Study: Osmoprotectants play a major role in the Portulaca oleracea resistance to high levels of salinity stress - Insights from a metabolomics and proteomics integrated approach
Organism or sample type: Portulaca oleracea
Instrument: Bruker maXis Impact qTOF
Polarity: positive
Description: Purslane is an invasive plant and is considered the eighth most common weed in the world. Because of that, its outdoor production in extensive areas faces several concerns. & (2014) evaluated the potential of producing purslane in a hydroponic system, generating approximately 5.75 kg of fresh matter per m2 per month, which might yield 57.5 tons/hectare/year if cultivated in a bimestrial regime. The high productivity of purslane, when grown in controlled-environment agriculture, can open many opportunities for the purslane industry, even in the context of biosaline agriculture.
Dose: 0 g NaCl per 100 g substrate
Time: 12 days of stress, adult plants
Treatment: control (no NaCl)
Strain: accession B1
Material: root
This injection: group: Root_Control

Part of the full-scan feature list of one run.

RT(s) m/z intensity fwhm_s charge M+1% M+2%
1014 122.0 2.6e4 17 - - -
1014 362.9 3.2e3 4 - - -
1014 501.4 2.6e3 9 - - -
1014 430.9 2.5e3 3 - - -
1014 507.1 2.4e3 4 - - -
1014 227.0 1.3e4 5 - - -
1014 159.0 6.4e3 5 - - -
1014 611.4 5.3e3 6 1 30 -
1014 130.2 3.8e3 19 - - -
1014 446.9 2.6e3 7 - - -
1014 102.1 2.5e4 11 1 11 -
1014 132.0 8.5e3 17 - - -
1014 457.4 4.6e3 8 - - -
1015 124.0 1.4e4 9 - - -
1015 91.0 1.2e4 6 - - -
1015 310.9 2.4e3 8 - - -
1015 369.3 5.6e3 8 - - -
1015 256.3 3.9e3 8 - - -
1016 325.3 6.1e3 8 - - -
1016 557.1 3.4e3 11 - - -
1016 378.9 3.3e3 7 - - -
1016 174.9 3.3e3 8 - - -
1016 242.9 1.3e4 8 - - -
1016 413.3 5.3e3 8 - - -
1017 107.0 4.3e3 9 - - -
1017 619.4 2.7e3 6 - - -
1018 194.1 6.7e3 10 - - -
1018 326.9 2.8e3 7 - - -
1018 462.9 2.9e3 7 - - -
1018 385.3 4.0e3 6 - - -
1018 478.8 3.6e3 5 - - -
1018 248.9 2.8e3 6 - - -
1019 258.9 1.5e4 6 - - -
1019 122.9 1.5e4 6 - - -
1019 190.9 5.9e3 6 - - -
1019 410.8 5.2e3 5 - - -
1019 394.9 4.5e3 6 - - -
1019 276.9 3.4e3 5 - - -
1019 342.9 3.3e3 5 - - -
1019 290.8 3.2e3 4 - - -
1019 485.3 2.8e3 9 - - -
1020 274.9 1.3e4 5 - - -
1020 264.8 3.3e3 4 - - -
1020 494.8 3.1e3 4 - - -
1020 289.1 3.7e3 7 - - -
1020 426.8 2.7e3 5 - - -
1020 674.9 2.5e3 6 - - -
1021 178.1 1.5e4 3 1 12 -
1021 368.4 2.9e3 13 - - -
1021 616.9 2.4e3 7 - - -
1021 206.9 3.5e3 5 - - -
1021 664.5 4.2e3 4 - - -
1021 606.4 2.8e3 5 - - -
1022 112.9 2.4e3 6 - - -
1022 325.3 7.5e3 5 1 25 -
1022 145.0 5.3e3 18 - - -
1022 403.1 4.9e3 5 - - -
1022 522.6 3.1e3 2 - - -
1022 327.1 2.8e3 2 - - -
1022 387.1 6.1e3 3 1 26 23
1022 262.0 4.2e3 3 - - -
1022 147.0 3.2e3 19 - - -
1022 246.1 2.7e3 2 - - -
1022 343.1 2.4e3 2 - - -
1023 118.0 2.3e4 3 - - -
1023 124.1 3.9e3 2 - - -
1023 156.0 1.5e4 1 - - -
1023 284.3 1.2e4 2 1 19 -
1023 140.1 6.5e3 1 - - -
1023 225.1 4.1e3 1 - - -
1023 247.2 1.7e4 2 1 12 -
1023 513.8 3.8e3 2 - - -
1023 243.9 3.7e3 1 - - -
1023 205.0 3.6e3 2 - - -
1023 489.8 3.5e3 2 - - -
1023 304.9 3.4e3 3 - - -
1023 467.8 3.2e3 4 - - -
1023 261.9 3.2e3 1 - - -
1023 531.9 3.1e3 2 - - -
1024 99.5 2.3e5 1 - - -
1024 144.0 9.3e4 2 - - -
1024 162.0 5.2e4 2 1 6 -
1024 146.0 3.2e4 3 - - -
1024 164.0 2.2e4 2 - - -
1024 115.0 1.2e4 2 - - -
1024 471.8 9.4e3 2 - - -
1024 180.0 8.7e3 3 - - -
1024 320.9 6.9e3 3 1 24 -
1024 302.9 5.8e3 2 - - -
1024 250.9 5.5e3 1 - - -
1024 453.8 5.1e3 2 - - -
1024 134.0 4.4e3 17 - - -
1024 270.9 4.0e3 1 - - -
1024 252.9 4.0e3 1 - - -
1024 263.9 3.6e3 2 - - -
1024 133.0 3.5e3 3 - - -
1024 202.0 3.1e3 3 - - -
1024 322.9 2.8e3 3 - - -
1024 334.9 2.7e3 1 - - -
1024 135.9 2.7e3 4 - - -
1024 286.9 2.5e3 2 - - -
1024 177.0 2.5e3 18 - - -
1024 97.0 2.6e5 1 - - -
1024 185.0 4.6e4 2 - - -
1024 224.1 3.7e4 3 - - -
1024 106.0 2.7e4 3 - - -
1024 117.0 2.1e4 3 - - -
1024 187.0 1.8e4 3 1 14 19
1024 309.9 9.6e3 2 1 19 -
1024 293.9 9.3e3 1 - - -
1024 140.0 9.2e3 2 - - -
1024 109.0 9.0e3 2 - - -
1024 183.0 8.9e3 6 - - -
1024 291.9 8.8e3 2 - - -
1024 149.0 8.2e3 3 - - -
1024 96.5 7.4e3 1 - - -
1024 311.9 7.0e3 2 - - -
1024 89.5 7.0e3 3 - - -
1024 268.9 5.8e3 1 - - -
1024 120.0 5.3e3 3 - - -
1024 94.0 4.7e3 3 - - -
1024 85.0 4.4e3 2 - - -
1024 117.5 4.3e3 3 - - -
1024 159.0 3.6e3 1 - - -
1024 81.0 3.5e3 3 - - -
1024 172.0 3.4e3 3 - - -
1024 332.9 3.4e3 2 - - -
1024 306.9 3.0e3 2 - - -
1024 157.0 3.0e3 3 - - -
1024 295.9 2.7e3 9 - - -
1024 179.0 2.5e3 10 - - -
1024 313.9 2.5e3 1 - - -
1024 160.0 2.4e3 7 - - -
1024 108.0 2.4e3 2 - - -
1024 88.0 2.9e5 2 - - -
1024 99.5 2.8e5 2 - - -
1024 108.5 1.2e5 3 - - -
1024 100.5 1.0e5 2 1 14 4
1024 89.0 9.0e4 2 1 14 -
1024 98.0 8.8e4 2 1 3 20
1024 79.0 5.4e4 2 - - -
1024 109.5 5.0e4 3 1 16 9
1024 111.0 5.0e4 2 - - -
1024 116.0 4.0e4 2 1 12 -
1024 90.5 2.1e4 2 - - -
1024 139.0 1.9e4 2 - - -
1024 112.0 1.9e4 2 1 15 -
1024 118.0 1.7e4 3 - - -
1024 134.0 1.7e4 2 - - -
1024 88.5 1.5e4 2 - - -
1024 107.0 1.2e4 3 - - -
1024 99.0 1.1e4 3 - - -
1024 93.0 1.1e4 2 - - -
1024 84.0 1.1e4 2 - - -
1024 141.0 9.6e3 2 - - -
1024 91.5 9.2e3 2 - - -
1024 97.5 9.1e3 3 - - -
1024 127.0 9.0e3 3 - - -
1024 119.0 7.6e3 3 - - -
1024 136.0 6.6e3 2 - - -
1024 125.0 6.4e3 3 - - -
1024 143.0 6.2e3 2 - - -
1024 171.0 6.1e3 3 - - -
1024 161.0 3.5e3 2 - - -
1024 112.5 3.4e3 2 - - -
1024 79.5 3.4e3 2 - - -
1024 308.9 2.8e3 4 - - -
1024 290.9 2.8e3 4 - - -
1024 126.0 2.7e3 2 - - -
1024 289.9 2.7e3 2 - - -
1024 104.0 2.5e3 4 - - -
1024 92.9 2.4e3 3 - - -
1025 80.0 1.7e4 3 - - -
1025 141.0 1.2e4 3 - - -
1025 96.0 9.9e3 3 - - -
1025 105.0 7.9e3 2 - - -
1025 110.0 5.4e3 7 - - -
1025 85.0 4.2e3 2 - - -
1025 108.0 3.5e3 3 - - -
1025 85.0 3.4e3 3 - - -
1025 87.0 3.2e3 1 - - -
1025 115.0 3.0e3 4 - - -
1025 307.9 2.6e3 3 - - -
1025 120.0 2.5e3 3 - - -
1025 86.5 1.3e4 3 - - -
1025 155.0 1.1e4 5 - - -
1025 151.0 4.1e3 3 - - -
1025 76.0 3.8e3 3 - - -
1025 106.5 3.6e3 3 - - -
1025 107.5 3.2e3 2 - - -
1025 78.5 3.1e3 2 - - -
1025 179.0 2.7e3 5 - - -
1025 77.5 2.6e3 3 - - -
1025 105.0 7.9e3 2 - - -
1025 173.0 5.4e3 2 - - -
1025 147.0 2.6e3 5 - - -
1025 196.0 2.4e3 42 - - -
1026 154.0 4.2e3 5 - - -
1026 126.0 3.6e3 5 - - -
1026 138.0 2.4e3 5 - - -
